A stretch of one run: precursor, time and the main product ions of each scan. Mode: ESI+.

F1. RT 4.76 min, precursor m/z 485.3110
226.2221 (112) 209.1945 (52) 192.1442 (86) 180.0518 (58) 135.1258 (90) 132.1088 (78) 121.1072 (69) 102.0578 (999) 97.0661 (110) 96.0925 (53) 95.0899 (63) 86.0980 (144) 85.0337 (49) 84.0478 (883)

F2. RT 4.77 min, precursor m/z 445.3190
197.1372 (530) 183.1237 (609) 171.1223 (466) 159.1204 (634) 155.0886 (492) 145.1064 (902) 143.0891 (703) 133.1059 (706) 131.0894 (999) 119.0900 (746) 105.0749 (948) 95.0896 (742) 93.0734 (668) 91.0580 (723)

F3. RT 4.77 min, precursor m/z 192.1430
158.1040 (119) 151.0584 (143) 149.1187 (141) 148.1196 (236) 144.0856 (144) 134.1010 (999) 132.0842 (137) 121.0910 (394) 120.0848 (917) 118.0712 (141) 107.0511 (198) 106.0695 (479) 91.0573 (113) 77.0390 (102)

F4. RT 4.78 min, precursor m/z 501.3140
501.3107 (999) 434.0817 (106) 396.0352 (46) 384.1044 (48) 342.2504 (42) 277.1962 (58) 238.1357 (41) 206.1035 (41) 188.1166 (58) 161.1006 (103) 159.0985 (46) 151.0029 (45) 147.0664 (56) 146.0972 (48)

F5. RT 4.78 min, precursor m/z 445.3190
197.1366 (410) 183.1208 (538) 181.1031 (398) 171.1217 (436) 169.1068 (485) 159.1219 (417) 157.1083 (474) 145.1063 (855) 143.0910 (558) 131.0885 (832) 129.0740 (461) 119.0898 (474) 105.0736 (999) 93.0739 (857)

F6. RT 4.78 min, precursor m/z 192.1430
153.0691 (94) 149.1271 (87) 148.1176 (88) 135.1004 (119) 134.1020 (999) 122.1009 (116) 121.0925 (190) 120.0846 (661) 119.0773 (222) 107.0760 (231) 106.0710 (336) 105.0754 (114) 91.0569 (94) 80.0556 (86)

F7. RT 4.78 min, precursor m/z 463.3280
185.1359 (491) 183.1204 (662) 159.1221 (563) 157.1038 (645) 145.1065 (999) 143.0887 (885) 131.0907 (492) 129.0736 (537) 120.0899 (449) 119.0894 (600) 107.0903 (681) 105.0746 (951) 93.0739 (476) 91.0573 (483)

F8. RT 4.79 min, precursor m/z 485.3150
354.0839 (110) 293.1132 (112) 273.1181 (140) 250.1145 (96) 211.0021 (128) 143.9749 (194) 105.0786 (119) 102.0590 (732) 91.0558 (101) 86.0993 (283) 85.0522 (89) 85.0327 (126) 84.0478 (999) 56.0497 (156)

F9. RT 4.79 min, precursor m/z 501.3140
426.8393 (551) 425.7962 (429) 416.2541 (448) 403.2655 (513) 391.0990 (616) 374.0293 (458) 302.1753 (504) 230.2033 (467) 210.1172 (598) 199.1772 (906) 171.0775 (542) 133.0692 (439) 119.0928 (999) 93.0768 (486)

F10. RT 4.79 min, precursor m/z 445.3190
195.1243 (409) 171.1228 (358) 169.1074 (536) 157.1059 (488) 145.1060 (954) 143.0901 (494) 131.0905 (776) 129.0716 (371) 119.0891 (588) 117.0741 (424) 107.0891 (489) 105.0739 (999) 93.0736 (410) 91.0579 (580)

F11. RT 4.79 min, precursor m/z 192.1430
158.1014 (113) 152.0636 (139) 149.1254 (105) 148.1187 (175) 135.1049 (154) 135.0479 (128) 134.0999 (999) 132.0866 (95) 121.0936 (285) 120.0848 (711) 107.0796 (285) 107.0530 (228) 106.0701 (230) 91.0572 (180)

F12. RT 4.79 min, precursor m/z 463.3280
209.1394 (517) 197.1386 (659) 185.1343 (481) 183.1235 (501) 171.1243 (482) 159.1214 (537) 145.1079 (999) 143.0885 (489) 133.1053 (521) 119.0897 (529) 105.0745 (816) 95.0901 (491) 93.0730 (674) 91.0596 (619)

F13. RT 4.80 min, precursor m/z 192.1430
159.0994 (79) 135.1039 (83) 134.1006 (999) 121.0928 (85) 121.0798 (99) 120.0842 (787) 117.0723 (111) 115.0588 (83) 107.0810 (113) 107.0509 (85) 106.0659 (146) 104.0579 (77) 91.0571 (175) 78.9902 (84)

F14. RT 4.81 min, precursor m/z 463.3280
185.1360 (507) 183.1230 (499) 171.1229 (928) 159.1224 (597) 147.1196 (476) 145.1052 (926) 143.0919 (678) 133.1039 (537) 131.0894 (496) 119.0884 (866) 117.0726 (530) 105.0739 (999) 95.0884 (523) 91.0587 (998)

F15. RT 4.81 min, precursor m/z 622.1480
460.0889 (16) 420.0717 (15) 419.0851 (49) 418.0816 (207) 395.0812 (26) 394.0768 (98) 378.0644 (124) 377.0714 (183) 376.0682 (999) 320.0077 (24) 305.9884 (75) 292.9767 (26) 291.9709 (22) 163.0824 (21)

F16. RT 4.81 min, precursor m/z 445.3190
195.1212 (605) 185.1359 (448) 183.1217 (466) 169.1066 (443) 159.1210 (485) 157.1055 (513) 145.1056 (705) 143.0890 (549) 133.1062 (525) 131.0878 (490) 119.0903 (696) 105.0736 (999) 93.0751 (648) 91.0591 (592)

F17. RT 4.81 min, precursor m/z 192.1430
178.0804 (98) 165.0723 (135) 148.1185 (125) 135.1013 (119) 134.0980 (999) 133.0928 (98) 121.0939 (299) 120.0856 (851) 118.0717 (121) 108.0773 (140) 107.0750 (287) 107.0534 (339) 106.0664 (171) 91.0559 (121)

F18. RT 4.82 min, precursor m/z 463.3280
197.1380 (555) 195.1229 (593) 171.1214 (965) 169.1066 (518) 159.1213 (754) 145.1063 (973) 143.0917 (702) 131.0884 (768) 119.0898 (799) 117.0756 (611) 105.0740 (999) 95.0883 (495) 93.0748 (576) 91.0590 (797)

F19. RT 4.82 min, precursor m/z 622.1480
420.4547 (17) 420.0736 (21) 419.0835 (64) 418.0795 (300) 394.0936 (17) 394.0721 (26) 379.0711 (16) 378.0628 (70) 377.0703 (130) 376.0681 (999) 359.0337 (18) 334.0193 (22) 305.9915 (21) 230.0894 (25)

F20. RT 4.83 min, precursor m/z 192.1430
190.0836 (154) 178.0761 (152) 148.1162 (100) 134.1020 (772) 132.0855 (99) 122.1062 (101) 121.0939 (220) 120.0850 (999) 119.0716 (159) 107.0762 (163) 107.0520 (249) 106.0705 (413) 93.0714 (120) 91.0577 (101)

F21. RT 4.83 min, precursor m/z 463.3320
199.1518 (510) 197.1391 (484) 195.1238 (486) 183.1195 (616) 171.1210 (670) 157.1065 (514) 145.1056 (999) 143.0916 (436) 119.0907 (540) 107.0893 (468) 105.0733 (798) 95.0889 (443) 93.0732 (747) 91.0583 (438)

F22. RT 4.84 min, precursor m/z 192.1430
178.0844 (135) 165.0707 (315) 148.1113 (294) 134.0994 (999) 132.0818 (173) 122.0952 (323) 121.0943 (382) 120.0868 (665) 107.0853 (121) 107.0531 (156) 106.0703 (379) 79.0531 (159) 78.9885 (138) 77.0435 (228)

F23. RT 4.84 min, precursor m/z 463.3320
197.1369 (475) 195.1187 (616) 183.1203 (756) 171.1233 (535) 159.1201 (721) 157.1048 (478) 145.1050 (999) 143.0888 (612) 129.0764 (542) 119.0883 (516) 107.0895 (476) 105.0732 (706) 93.0720 (547) 91.0573 (795)

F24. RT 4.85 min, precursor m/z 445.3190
197.1380 (530) 195.1216 (603) 183.1217 (604) 171.1212 (567) 145.1056 (999) 143.0887 (651) 133.1072 (466) 131.0888 (683) 119.0930 (578) 117.0740 (625) 105.0742 (803) 95.0887 (706) 93.0730 (748) 91.0576 (821)

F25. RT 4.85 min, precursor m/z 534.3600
534.3613 (999) 498.3438 (11) 475.8213 (13) 432.0848 (11) 420.2803 (28) 392.2868 (40) 320.1681 (16) 309.1278 (17) 308.1270 (138) 290.1141 (54) 248.1042 (33) 152.1072 (16) 138.0670 (18) 137.0726 (415)

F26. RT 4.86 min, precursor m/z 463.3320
209.1374 (511) 197.1388 (575) 185.1366 (739) 183.1247 (707) 171.1221 (509) 145.1086 (999) 143.0913 (767) 131.0914 (813) 119.0880 (559) 107.0844 (595) 105.0732 (901) 95.0895 (539) 93.0732 (530) 91.0592 (657)

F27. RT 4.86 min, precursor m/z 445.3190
183.1217 (486) 181.1008 (411) 171.1213 (404) 169.1044 (612) 157.1051 (459) 145.1061 (679) 143.0890 (693) 133.1038 (515) 119.0903 (624) 117.0748 (404) 107.0882 (404) 105.0723 (999) 93.0733 (426) 91.0576 (744)

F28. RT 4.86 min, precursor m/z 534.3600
534.3618 (999) 420.2762 (42) 393.2874 (12) 392.2824 (39) 309.1353 (16) 308.1277 (107) 290.1191 (32) 266.1187 (18) 249.0947 (17) 248.1085 (11) 194.0481 (15) 152.1133 (13) 138.0784 (18) 137.0730 (311)

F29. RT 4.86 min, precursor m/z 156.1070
146.0694 (405) 144.0860 (663) 143.0734 (405) 141.0761 (844) 140.0551 (276) 128.0653 (999) 127.0613 (198) 116.0668 (250) 115.0569 (215) 93.0536 (405) 91.0575 (327) 83.0629 (413) 78.0400 (215) 77.0441 (198)

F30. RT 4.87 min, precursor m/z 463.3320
171.1214 (522) 159.1245 (387) 155.0875 (370) 147.1227 (376) 145.1049 (743) 143.0907 (475) 133.1071 (608) 131.0893 (501) 119.0891 (428) 117.0720 (383) 105.0738 (999) 95.0894 (422) 93.0724 (482) 91.0575 (535)

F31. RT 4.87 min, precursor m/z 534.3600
534.3597 (999) 516.3431 (9) 420.2758 (27) 393.2845 (7) 392.2845 (41) 309.1310 (17) 308.1287 (121) 291.1232 (6) 290.1157 (45) 266.1140 (17) 248.1060 (18) 194.0493 (12) 138.0758 (14) 137.0726 (240)

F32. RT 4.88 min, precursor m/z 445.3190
207.1239 (413) 195.1221 (573) 171.1220 (391) 157.1060 (616) 145.1059 (541) 143.0897 (540) 133.1045 (580) 131.0886 (535) 129.0714 (418) 119.0890 (978) 105.0734 (999) 95.0903 (452) 93.0732 (508) 91.0581 (555)

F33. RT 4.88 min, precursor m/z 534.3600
534.3616 (999) 421.2843 (10) 420.2811 (35) 393.2893 (8) 392.2861 (38) 309.1284 (13) 308.1288 (149) 290.1185 (43) 266.1171 (20) 248.1098 (17) 194.0498 (10) 147.0607 (10) 138.0760 (17) 137.0727 (376)

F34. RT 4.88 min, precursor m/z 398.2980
224.1381 (118) 218.1580 (119) 213.1398 (157) 179.1280 (154) 179.0661 (161) 178.1274 (138) 174.1314 (178) 143.0956 (119) 136.1120 (278) 122.1002 (130) 117.0733 (118) 113.0762 (156) 102.0585 (175) 84.0491 (999)

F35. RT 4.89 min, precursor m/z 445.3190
195.1228 (460) 183.1246 (520) 171.1206 (368) 155.0895 (449) 147.1185 (376) 145.1065 (996) 143.0904 (652) 133.1048 (617) 131.0895 (652) 119.0894 (736) 107.0895 (695) 105.0737 (999) 93.0722 (719) 91.0576 (691)

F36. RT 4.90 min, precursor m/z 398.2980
336.2952 (273) 335.1718 (206) 204.1438 (211) 194.1120 (184) 192.1410 (316) 130.9652 (170) 121.0884 (190) 113.0738 (233) 110.0553 (161) 102.0623 (204) 95.0869 (166) 85.0320 (172) 84.0485 (999) 83.0894 (164)

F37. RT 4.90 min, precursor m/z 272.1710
226.1664 (67) 212.1481 (44) 196.1179 (75) 184.1190 (129) 184.1080 (38) 173.1104 (45) 172.1148 (167) 171.1080 (719) 170.1005 (999) 167.0645 (45) 158.0961 (41) 157.0898 (290) 156.0834 (502) 129.0718 (90)

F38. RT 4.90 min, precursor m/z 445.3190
209.1411 (385) 197.1364 (625) 169.1058 (450) 159.1197 (403) 145.1056 (691) 143.0890 (796) 133.1043 (376) 131.0909 (692) 119.0896 (559) 105.0750 (999) 95.0878 (360) 93.0739 (540) 91.0584 (519) 79.0573 (346)

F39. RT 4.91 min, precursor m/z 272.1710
226.1656 (64) 212.1420 (46) 185.1190 (42) 184.1178 (131) 172.1147 (247) 171.1090 (583) 170.1012 (999) 169.0994 (45) 167.0643 (65) 157.0934 (338) 156.0841 (526) 155.0910 (39) 129.0718 (57) 128.0643 (44)

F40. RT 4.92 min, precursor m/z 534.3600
534.3596 (999) 516.3542 (13) 420.2782 (44) 393.2856 (10) 392.2819 (37) 309.1286 (11) 308.1274 (117) 291.1176 (10) 290.1168 (52) 266.1169 (17) 248.1057 (17) 147.0560 (10) 138.0763 (11) 137.0723 (247)

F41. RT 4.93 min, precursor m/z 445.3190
209.1352 (390) 195.1226 (336) 183.1211 (491) 169.1072 (562) 157.1057 (420) 145.1073 (833) 143.0910 (699) 133.1039 (611) 131.0907 (475) 119.0886 (714) 105.0736 (999) 95.0883 (379) 93.0738 (591) 91.0576 (722)

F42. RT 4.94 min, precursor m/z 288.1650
142.0809 (441) 141.0742 (136) 124.0831 (153) 122.0999 (97) 113.0834 (155) 112.0793 (871) 108.0840 (147) 107.0513 (124) 103.0579 (999) 98.0657 (135) 96.0826 (137) 91.0580 (497) 79.0585 (125) 77.0432 (199)

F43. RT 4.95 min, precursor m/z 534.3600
534.3621 (999) 421.2806 (14) 420.2801 (53) 393.2908 (10) 392.2835 (45) 308.1294 (109) 290.1183 (53) 266.1167 (18) 249.0916 (11) 248.1092 (17) 194.0478 (14) 147.0558 (8) 138.0754 (19) 137.0728 (437)

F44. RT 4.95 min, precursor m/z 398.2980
293.0838 (169) 206.1210 (214) 204.1446 (342) 192.1464 (185) 183.1115 (256) 178.1325 (185) 176.1065 (226) 174.1219 (181) 164.1123 (151) 159.0827 (149) 148.1154 (244) 132.0879 (205) 102.0600 (317) 84.0473 (999)

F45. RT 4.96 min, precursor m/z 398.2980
355.2397 (96) 321.1967 (88) 295.1922 (80) 204.1456 (161) 195.0066 (169) 192.1398 (175) 179.0878 (152) 159.0817 (90) 146.0970 (154) 137.9990 (141) 110.1011 (177) 105.0698 (95) 102.0552 (531) 84.0481 (999)

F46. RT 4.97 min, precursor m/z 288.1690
156.1063 (96) 146.0994 (103) 142.0833 (296) 141.0742 (281) 139.1036 (125) 124.0781 (157) 112.0788 (999) 105.0731 (150) 103.0581 (967) 98.0624 (105) 96.0845 (175) 91.0577 (636) 79.0586 (235) 77.0428 (185)

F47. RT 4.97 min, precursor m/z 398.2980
311.1996 (211) 282.2901 (141) 215.9850 (118) 206.1245 (106) 204.1509 (100) 192.1457 (167) 190.1290 (124) 162.1001 (103) 145.1000 (98) 128.0679 (128) 105.0722 (162) 102.0594 (250) 85.0302 (99) 84.0472 (999)

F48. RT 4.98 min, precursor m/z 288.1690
142.0827 (461) 141.0754 (201) 131.0519 (177) 124.0873 (112) 124.0761 (119) 122.1022 (166) 112.0794 (957) 107.0497 (299) 104.0612 (110) 103.0578 (999) 96.0840 (190) 91.0581 (518) 79.0568 (169) 77.0423 (209)

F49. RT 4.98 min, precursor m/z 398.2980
282.2893 (75) 195.1224 (84) 190.1245 (85) 148.1178 (73) 146.1018 (140) 121.1022 (66) 117.0781 (91) 102.0584 (273) 95.0879 (175) 91.0575 (145) 85.0529 (131) 85.0337 (74) 84.0482 (999) 74.0602 (108)

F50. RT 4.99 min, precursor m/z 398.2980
341.2575 (68) 296.3006 (85) 235.1365 (83) 208.9772 (103) 204.1418 (112) 157.1178 (87) 149.1370 (99) 146.1005 (76) 121.1030 (107) 120.0795 (67) 113.0761 (76) 102.0587 (299) 84.0485 (999) 81.0733 (173)

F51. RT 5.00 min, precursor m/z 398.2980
382.2417 (71) 270.1601 (93) 200.1511 (83) 177.1254 (74) 160.1165 (90) 134.0972 (79) 120.0857 (106) 113.0746 (63) 102.0592 (359) 95.0903 (95) 85.0520 (94) 84.0463 (999) 81.0716 (67) 70.0685 (83)

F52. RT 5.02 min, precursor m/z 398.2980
340.2067 (288) 239.1586 (208) 232.1389 (190) 225.1447 (253) 204.1445 (282) 190.1238 (185) 188.1130 (214) 164.1062 (246) 131.0755 (186) 122.1011 (215) 118.0698 (188) 105.0734 (227) 102.0593 (349) 84.0487 (999)

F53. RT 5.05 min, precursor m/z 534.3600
534.3632 (999) 516.3477 (11) 421.2838 (15) 420.2795 (64) 392.2869 (42) 309.1338 (11) 308.1293 (107) 290.1191 (50) 266.1208 (16) 248.1070 (19) 194.0496 (9) 147.0573 (10) 138.0767 (28) 137.0728 (483)

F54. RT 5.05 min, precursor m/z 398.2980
219.1640 (227) 204.1456 (999) 190.1288 (234) 178.1284 (261) 161.1227 (484) 159.0783 (193) 149.1241 (216) 147.1093 (245) 146.1035 (409) 133.0962 (216) 132.0880 (247) 120.0855 (207) 102.0585 (334) 84.0494 (652)

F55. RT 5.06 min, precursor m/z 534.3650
534.3615 (999) 516.3507 (11) 421.2835 (15) 420.2802 (79) 393.2885 (12) 392.2854 (57) 308.1281 (99) 290.1176 (46) 266.1164 (18) 249.0948 (11) 248.1049 (18) 194.0472 (13) 138.0754 (18) 137.0730 (352)

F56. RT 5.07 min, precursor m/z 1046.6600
1046.6554 (999) 934.5635 (15) 933.5646 (35) 821.4875 (14) 820.4832 (18) 803.4830 (20) 802.4727 (37) 730.4843 (25) 707.4454 (48) 594.3608 (25) 535.3655 (123) 534.3618 (538) 463.2556 (18) 137.0728 (16)

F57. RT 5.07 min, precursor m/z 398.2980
225.1399 (273) 218.1662 (210) 204.1427 (289) 193.1478 (259) 192.1405 (225) 190.1274 (381) 161.1192 (150) 159.1062 (163) 132.0837 (321) 120.0850 (196) 102.0573 (479) 95.0881 (477) 91.0587 (287) 84.0479 (999)

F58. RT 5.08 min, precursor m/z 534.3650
534.3604 (999) 421.2829 (24) 420.2785 (83) 393.2888 (14) 392.2845 (63) 309.1341 (12) 308.1274 (94) 290.1166 (39) 266.1143 (19) 249.0931 (14) 248.1048 (15) 194.0488 (15) 138.0766 (18) 137.0726 (339)

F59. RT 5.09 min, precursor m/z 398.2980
296.3015 (134) 216.8681 (161) 204.1444 (125) 194.1569 (117) 190.1326 (159) 187.1070 (178) 178.1240 (197) 161.1337 (180) 146.1016 (252) 135.0998 (176) 131.0777 (174) 102.0585 (168) 92.0576 (135) 84.0486 (999)

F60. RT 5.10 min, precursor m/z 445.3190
209.1393 (405) 195.1219 (491) 171.1214 (458) 169.1069 (543) 157.1058 (432) 147.1219 (399) 145.1052 (929) 133.1062 (447) 131.0893 (627) 119.0886 (511) 107.0893 (465) 105.0736 (999) 93.0733 (729) 91.0577 (749)

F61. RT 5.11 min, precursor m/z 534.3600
534.3616 (999) 498.3433 (10) 420.2795 (50) 393.2810 (13) 392.2852 (48) 309.1361 (12) 308.1300 (66) 290.1175 (43) 266.1228 (13) 248.1094 (14) 194.0472 (15) 152.0331 (11) 138.0766 (23) 137.0731 (460)

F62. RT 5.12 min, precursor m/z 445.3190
223.1534 (360) 195.1249 (424) 171.1228 (418) 169.1062 (500) 159.1227 (420) 155.0907 (428) 145.1060 (999) 133.1056 (566) 131.0892 (506) 119.0903 (582) 107.0893 (495) 105.0735 (774) 93.0749 (556) 91.0573 (768)

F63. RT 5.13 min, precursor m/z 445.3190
197.1364 (502) 185.1356 (350) 183.1234 (662) 159.1226 (417) 157.1062 (436) 145.1054 (800) 143.0905 (373) 133.1060 (497) 131.0895 (723) 119.0888 (347) 107.0876 (429) 105.0745 (999) 93.0723 (482) 91.0582 (493)

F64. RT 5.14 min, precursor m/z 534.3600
534.3637 (999) 516.3521 (12) 421.2865 (22) 420.2777 (71) 392.2875 (82) 309.1334 (18) 308.1272 (51) 290.1208 (40) 270.9562 (15) 248.1047 (13) 194.0474 (24) 147.0546 (19) 138.0782 (14) 137.0725 (442)

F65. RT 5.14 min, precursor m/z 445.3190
183.1207 (483) 171.1238 (366) 159.1198 (404) 155.0917 (331) 145.1050 (655) 143.0901 (457) 133.1037 (335) 131.0901 (479) 119.0898 (392) 117.0729 (406) 107.0888 (492) 105.0733 (999) 93.0738 (594) 91.0567 (508)

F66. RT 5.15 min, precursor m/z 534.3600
534.3600 (999) 421.2838 (24) 420.2774 (51) 392.2818 (33) 338.1759 (14) 309.1331 (19) 308.1267 (84) 290.1145 (25) 254.0876 (15) 248.1055 (13) 194.0480 (20) 147.0880 (17) 138.0763 (22) 137.0725 (292)

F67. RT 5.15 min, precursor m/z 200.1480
184.1159 (50) 171.1180 (42) 156.0898 (110) 140.9521 (46) 109.0915 (47) 108.0843 (303) 106.0774 (115) 105.0735 (999) 103.0689 (121) 103.0570 (123) 94.0676 (126) 79.0570 (161) 77.0421 (107) 72.9439 (50)

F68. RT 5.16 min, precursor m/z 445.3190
185.1358 (450) 171.1213 (463) 169.1082 (593) 157.1059 (710) 145.1065 (937) 143.0903 (635) 133.1052 (651) 131.0902 (698) 119.0917 (650) 117.0747 (459) 107.0893 (451) 105.0729 (999) 93.0731 (491) 91.0570 (624)

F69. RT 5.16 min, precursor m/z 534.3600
534.3602 (999) 421.2827 (19) 420.2833 (86) 392.2883 (62) 308.1299 (117) 301.1407 (16) 291.1277 (18) 290.1169 (27) 266.1143 (31) 259.1728 (21) 137.0729 (420) 120.0799 (16) 109.0661 (24) 91.0588 (24)

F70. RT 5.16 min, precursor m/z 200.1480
174.0495 (38) 156.0779 (46) 145.1097 (36) 140.9536 (53) 108.0859 (277) 107.0757 (41) 106.0772 (65) 105.0735 (999) 103.0570 (405) 94.0639 (62) 91.0569 (53) 79.0622 (35) 79.0556 (52) 77.0402 (325)

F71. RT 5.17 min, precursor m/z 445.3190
209.1333 (430) 171.1204 (437) 157.1056 (416) 145.1058 (904) 143.0912 (388) 131.0893 (641) 129.0740 (413) 119.0876 (716) 117.0741 (549) 107.0900 (708) 105.0739 (999) 95.0866 (397) 93.0732 (777) 91.0584 (649)

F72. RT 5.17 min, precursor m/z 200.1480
187.0972 (60) 185.1257 (211) 166.0775 (66) 144.0908 (145) 132.0972 (77) 132.0588 (70) 115.0608 (141) 109.0872 (194) 108.0855 (478) 107.0756 (97) 105.0726 (999) 103.0586 (703) 96.0871 (99) 89.9500 (72)

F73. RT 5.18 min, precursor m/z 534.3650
534.3621 (999) 421.3031 (23) 420.2657 (17) 392.2851 (53) 386.0344 (32) 336.2408 (19) 309.1350 (23) 308.1327 (78) 290.1169 (40) 147.0800 (25) 147.0600 (17) 138.0728 (18) 137.0723 (412) 133.0361 (20)

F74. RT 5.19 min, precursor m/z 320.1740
228.1081 (110) 184.1179 (191) 183.1068 (83) 182.1013 (75) 172.1155 (235) 171.1083 (751) 170.1011 (999) 168.0866 (59) 157.0938 (167) 156.0864 (266) 105.0749 (59) 103.0582 (206) 91.0583 (112) 79.0573 (66)

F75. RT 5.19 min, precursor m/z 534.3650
534.3619 (999) 421.2816 (28) 420.2857 (68) 392.2846 (114) 309.1286 (21) 308.1282 (211) 290.1315 (29) 266.1144 (36) 248.1052 (60) 234.0003 (19) 194.0498 (21) 151.0925 (24) 147.0566 (25) 137.0736 (419)

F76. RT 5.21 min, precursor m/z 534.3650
534.3625 (999) 492.8038 (56) 456.8119 (26) 420.2966 (26) 392.2729 (46) 356.1295 (26) 308.1273 (70) 266.1148 (53) 259.2900 (32) 152.0323 (36) 145.0995 (29) 144.0887 (38) 138.0783 (36) 137.0725 (318)

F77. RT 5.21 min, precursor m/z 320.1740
228.1070 (90) 184.1178 (147) 183.1091 (58) 182.1008 (82) 172.1155 (245) 171.1084 (760) 170.1012 (999) 168.0845 (55) 157.0927 (167) 156.0856 (286) 107.0524 (56) 103.0576 (241) 91.0572 (163) 79.0578 (68)

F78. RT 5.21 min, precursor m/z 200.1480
156.0568 (119) 128.0652 (81) 120.9140 (117) 108.0851 (303) 106.0761 (93) 105.0722 (999) 104.0612 (95) 103.0742 (68) 103.0589 (486) 98.0993 (74) 81.0721 (85) 80.0563 (176) 79.0561 (229) 77.0401 (553)

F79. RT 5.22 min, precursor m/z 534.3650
534.3617 (999) 487.1788 (31) 477.2842 (74) 420.2752 (46) 392.2788 (53) 309.1230 (31) 308.1295 (148) 290.1150 (63) 256.1325 (39) 220.8645 (60) 194.0474 (69) 147.0574 (41) 137.1025 (36) 137.0715 (404)

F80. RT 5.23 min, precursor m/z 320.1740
274.1659 (73) 259.1353 (54) 228.1081 (77) 184.1162 (205) 182.1001 (62) 172.1149 (189) 171.1086 (659) 170.1015 (999) 157.0926 (170) 156.0859 (222) 103.0581 (227) 91.0582 (167) 79.0591 (63) 77.0405 (60)

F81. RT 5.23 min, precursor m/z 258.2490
241.2438 (146) 240.2385 (610) 230.2561 (494) 218.9489 (128) 212.2435 (305) 207.9940 (118) 180.9248 (149) 146.0988 (197) 131.0704 (118) 107.0554 (112) 105.0743 (112) 85.1042 (405) 72.0479 (999) 71.0856 (100)

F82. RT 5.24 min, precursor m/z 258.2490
241.2362 (225) 240.2357 (705) 231.2575 (186) 230.2538 (999) 213.2436 (122) 212.2434 (830) 198.9262 (235) 176.1030 (140) 165.0719 (118) 158.1016 (201) 154.0754 (88) 140.0559 (98) 122.0987 (103) 105.0709 (98)

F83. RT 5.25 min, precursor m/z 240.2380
168.1024 (32) 157.0960 (65) 142.8912 (43) 128.0540 (30) 120.0833 (83) 119.0913 (30) 108.0815 (47) 106.0786 (60) 105.0731 (999) 103.0566 (281) 79.0568 (228) 78.0474 (35) 77.0415 (175) 72.0495 (31)

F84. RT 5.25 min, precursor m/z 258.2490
241.2462 (113) 240.2399 (524) 231.2605 (129) 231.1166 (100) 230.2533 (985) 212.2440 (824) 167.0895 (96) 154.0811 (100) 90.0581 (138) 85.1039 (104) 74.0647 (86) 73.0508 (111) 72.0481 (999) 71.0890 (578)

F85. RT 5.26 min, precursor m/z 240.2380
187.0564 (74) 168.0531 (55) 153.0740 (44) 146.1189 (55) 140.0199 (168) 126.0057 (77) 109.0903 (45) 108.0871 (197) 105.0737 (999) 103.0574 (333) 97.0796 (115) 96.0847 (54) 79.0594 (171) 77.0414 (54)

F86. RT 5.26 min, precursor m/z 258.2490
242.0966 (108) 241.2393 (102) 240.2350 (463) 231.2627 (203) 230.2536 (999) 219.1198 (73) 213.2457 (100) 212.2428 (633) 200.9313 (157) 182.9249 (63) 180.9243 (96) 156.0820 (73) 124.1157 (114) 123.8981 (61)

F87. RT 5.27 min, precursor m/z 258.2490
242.1041 (66) 240.2394 (631) 230.2520 (817) 212.2453 (395) 204.1266 (70) 201.1210 (90) 200.9354 (128) 105.0750 (95) 97.0957 (218) 96.0464 (71) 72.0482 (999) 71.0884 (487) 62.0642 (117) 57.0703 (85)

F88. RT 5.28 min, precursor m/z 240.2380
200.1451 (95) 147.0986 (145) 140.0219 (215) 128.0643 (91) 127.0123 (216) 120.0838 (101) 108.0849 (125) 105.0736 (999) 103.0610 (165) 99.1061 (76) 99.0292 (75) 91.0604 (108) 83.0879 (99) 79.0576 (276)

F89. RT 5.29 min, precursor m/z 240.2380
168.0530 (166) 154.0307 (114) 153.0711 (108) 140.0207 (551) 127.0097 (194) 126.0046 (412) 120.0867 (234) 106.0752 (242) 105.0733 (999) 103.0569 (130) 98.0619 (254) 91.0574 (166) 83.0857 (176) 77.0410 (148)

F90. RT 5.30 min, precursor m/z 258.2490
241.2469 (130) 240.2366 (204) 230.2538 (999) 212.2428 (568) 208.1240 (52) 200.9284 (57) 163.0401 (66) 158.0824 (49) 130.0648 (51) 117.0744 (67) 85.1059 (99) 79.0544 (47) 72.0482 (475) 71.0896 (174)

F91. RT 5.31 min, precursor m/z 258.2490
240.2377 (550) 231.2549 (125) 230.2530 (878) 216.1034 (61) 215.0907 (61) 212.2426 (999) 199.1611 (114) 188.1321 (55) 187.1047 (55) 144.0887 (59) 143.0900 (55) 118.9225 (92) 118.0731 (99) 107.0562 (61)
